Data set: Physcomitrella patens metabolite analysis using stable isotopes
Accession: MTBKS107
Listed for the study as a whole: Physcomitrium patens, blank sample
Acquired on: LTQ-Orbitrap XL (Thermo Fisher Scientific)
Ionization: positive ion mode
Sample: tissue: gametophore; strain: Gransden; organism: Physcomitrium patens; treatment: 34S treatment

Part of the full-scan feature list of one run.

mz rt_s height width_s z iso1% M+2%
714.313 1793 2.3e4 10 1 39 -
572.343 1795 1.1e5 10 1 32 -
650.262 1795 6.1e4 12 1 33 -
609.235 1795 2.7e4 10 1 27 -
645.212 1795 1.8e4 10 - - -
200.164 1798 4.0e4 19 1 12 -
245.222 1798 2.8e4 19 1 19 -
396.222 1803 4.1e4 12 - - -
539.248 1803 3.2e4 12 - - -
556.275 1803 2.5e4 12 - - -
521.238 1803 2.3e4 10 - - -
219.174 1805 5.3e4 12 - - -
584.306 1805 4.2e4 10 - - -
346.222 1805 2.9e4 70 - - -
102.128 1805 2.8e4 7 - - -
216.196 1805 1.8e4 10 - - -
456.244 1807 5.2e4 10 1 19 -
308.258 1807 4.1e4 12 - - -
306.242 1810 1.9e4 10 - - -
334.186 1815 1.0e5 12 1 16 -
189.091 1817 4.0e4 12 - - -
207.101 1817 3.4e4 12 - - -
225.112 1817 2.4e4 12 - - -
320.058 1817 2.0e4 10 - - -
161.096 1817 2.0e4 10 - - -
182.985 1820 1.3e5 99 - - -
619.276 1820 1.3e5 22 1 36 7
225.060 1820 1.0e5 450 - - -
521.238 1827 5.1e4 10 1 33 -
539.248 1827 4.8e4 10 1 32 -
556.275 1827 3.0e4 10 - - -
584.306 1827 2.7e4 12 1 31 -
388.233 1834 2.8e4 12 1 23 -
336.253 1837 4.5e4 10 - - -
235.153 1841 1.4e5 19 1 6 30
343.206 1841 6.9e4 19 1 9 33
127.099 1841 6.0e4 19 - - -
316.187 1841 6.0e4 19 1 10 58
451.260 1841 3.8e4 19 - - -
252.217 1841 3.2e4 53 - - -
289.168 1841 3.0e4 17 - - -
291.165 1841 2.9e4 17 - - -
102.128 1841 2.9e4 17 - - -
532.294 1841 2.7e4 17 1 14 77
507.272 1841 2.3e4 17 - - -
399.219 1841 2.1e4 17 - - -
397.222 1841 2.0e4 17 - - -
667.366 1841 1.7e4 19 - - -
424.241 1844 4.5e4 19 1 12 58
370.225 1844 3.9e4 19 - - -
559.313 1844 2.6e4 19 1 12 33
478.279 1844 2.5e4 19 - - -
505.275 1844 2.3e4 17 - - -
129.097 1844 2.0e4 17 - - -
748.401 1844 2.0e4 17 - - -
573.102 1846 1.3e5 22 1 31 4
802.439 1846 5.1e4 19 1 14 -
775.420 1846 4.2e4 19 1 19 31
572.342 1856 4.2e4 12 1 38 -
271.242 1856 2.3e4 12 - - -
209.153 1863 2.6e4 12 - - -
450.284 1863 2.6e4 10 - - -
649.286 1873 2.7e4 10 1 37 -
235.153 1875 1.1e5 12 - - -
343.206 1875 5.9e4 12 - - -
127.099 1875 5.4e4 12 - - -
802.439 1875 4.7e4 12 1 16 -
316.187 1875 4.6e4 12 - - -
424.241 1875 4.1e4 12 - - -
775.420 1875 3.8e4 12 1 12 24
237.150 1875 3.6e4 10 - - -
451.260 1875 3.3e4 12 1 10 26
370.225 1875 3.3e4 12 1 9 -
318.184 1875 2.9e4 12 - - -
213.148 1875 2.6e4 10 - - -
289.168 1875 2.3e4 12 - - -
426.238 1875 2.2e4 12 - - -
478.279 1875 2.2e4 15 - - -
559.313 1875 2.1e4 15 - - -
397.222 1875 2.1e4 10 - - -
532.294 1875 2.0e4 10 - - -
291.165 1875 2.0e4 10 - - -
399.219 1875 1.9e4 10 - - -
345.203 1875 1.8e4 12 - - -
507.272 1875 1.8e4 10 - - -
748.401 1875 1.8e4 10 - - -
431.384 1878 4.8e4 331 - - -
334.222 1880 2.9e4 46 1 17 -
294.264 1880 2.4e4 92 - - -
608.364 1880 1.8e4 15 1 27 -
470.259 1883 2.6e4 10 - - -
348.201 1885 1.9e4 15 - - -
290.248 1890 3.8e4 10 - - -
223.067 1890 1.8e4 85 - - -
289.248 1892 9.1e4 12 - - -
226.180 1892 3.4e4 12 - - -
617.260 1897 2.4e4 63 - - -
570.342 1900 1.8e4 12 - - -
287.237 1912 5.2e4 12 1 22 -
350.269 1914 2.6e4 10 - - -
